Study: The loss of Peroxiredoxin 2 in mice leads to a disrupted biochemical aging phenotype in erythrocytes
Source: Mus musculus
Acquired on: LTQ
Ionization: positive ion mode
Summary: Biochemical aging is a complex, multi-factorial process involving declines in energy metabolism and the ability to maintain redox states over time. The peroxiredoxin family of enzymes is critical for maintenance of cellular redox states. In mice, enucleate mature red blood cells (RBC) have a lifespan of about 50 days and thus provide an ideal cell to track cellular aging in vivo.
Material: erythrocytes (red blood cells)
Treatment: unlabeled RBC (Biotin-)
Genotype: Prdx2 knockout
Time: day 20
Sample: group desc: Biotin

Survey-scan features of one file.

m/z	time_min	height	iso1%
260.1	2.97	1.4e5	21
197.1	2.99	2.4e5	-
196.0	2.99	2.3e5	-
299.1	3.11	6.8e5	18
234.0	3.18	4.6e6	11
217.1	3.18	1.4e6	11
239.1	3.18	5.2e5	13
454.9	3.18	3.5e5	23
449.6	3.18	2.5e5	11
139.2	3.18	1.6e5	10
442.1	3.25	1.7e5	37
327.1	3.27	3.9e5	16
394.5	3.28	1.1e5	-
151.1	3.40	1.7e6	18
173.1	3.40	1.2e5	-
394.4	3.41	1.1e5	-
166.2	3.54	1.1e5	-
199.0	3.55	4.0e6	19
182.1	3.55	2.1e6	17
204.1	3.55	4.7e5	18
181.1	3.56	7.5e6	-
203.1	3.56	1.6e6	-
360.4	3.56	3.7e5	-
136.2	3.56	1.8e5	18
361.7	3.56	1.6e5	27
383.9	3.56	9.6e4	-
198.0	3.56	1.6e7	-
180.2	3.56	1.0e6	-
135.1	3.56	8.7e5	-
377.7	3.56	5.4e5	32
360.7	3.56	2.9e5	-
382.9	3.56	1.6e5	-
579.0	3.56	1.4e5	56
179.2	3.56	1.3e5	-
239.9	3.56	1.2e5	-
594.9	3.56	1.1e5	-
314.8	3.56	9.7e4	-
376.7	3.57	2.0e5	-
202.1	3.57	1.9e5	-
394.4	3.60	1.1e5	-
173.0	3.64	1.5e5	-
190.0	3.64	1.1e5	-
316.0	3.78	1.2e5	23
151.1	3.78	4.9e5	-
150.1	3.79	1.2e6	-
167.0	3.79	1.7e5	-
172.2	3.79	1.0e5	-
190.0	3.79	1.0e5	-
394.4	3.79	1.0e5	-
149.0	3.80	9.8e4	-
378.0	3.81	2.0e5	31
377.0	3.81	1.3e5	-
361.1	3.91	1.8e5	23
206.0	3.93	1.1e5	-
288.2	3.95	2.9e6	18
318.9	3.95	3.4e5	-
319.9	3.95	1.8e5	-
301.1	3.95	1.2e5	-
302.1	3.95	1.2e5	-
318.0	3.96	9.5e4	-
186.1	3.99	1.1e5	-
394.4	4.07	1.1e5	-
478.3	4.09	1.0e5	16
211.9	4.19	1.8e6	-
213.0	4.19	4.8e5	15
195.2	4.19	4.1e5	-
195.9	4.19	2.0e5	-
217.1	4.19	1.4e5	-
254.0	4.19	1.2e5	-
278.2	4.23	1.0e7	20
394.5	4.25	1.2e5	-
666.2	4.27	2.9e5	40
394.5	4.42	1.2e5	-
226.0	4.58	9.6e5	-
227.0	4.58	2.8e5	21
209.1	4.58	1.8e5	-
231.1	4.58	1.1e5	-
102.2	4.59	4.7e5	-
514.1	4.60	6.5e5	32
390.1	4.60	1.1e5	-
316.3	4.60	3.7e5	18
394.4	4.60	1.2e5	-
331.9	4.62	2.9e5	36
315.2	4.62	1.1e5	-
330.9	4.63	5.1e5	-
314.2	4.63	1.9e5	-
268.2	4.63	1.6e5	-
330.1	4.63	1.2e5	-
336.2	4.63	1.1e5	-
615.3	4.67	2.6e5	38
223.0	4.68	3.4e5	18
586.3	4.73	1.0e5	-
594.3	4.73	1.7e5	58
611.8	4.75	2.1e5	-
612.8	4.75	1.7e5	45
603.1	4.75	1.6e5	-
604.0	4.75	1.4e5	47
630.3	4.76	2.3e5	52
622.5	4.76	1.3e5	31
638.2	4.77	3.4e5	53
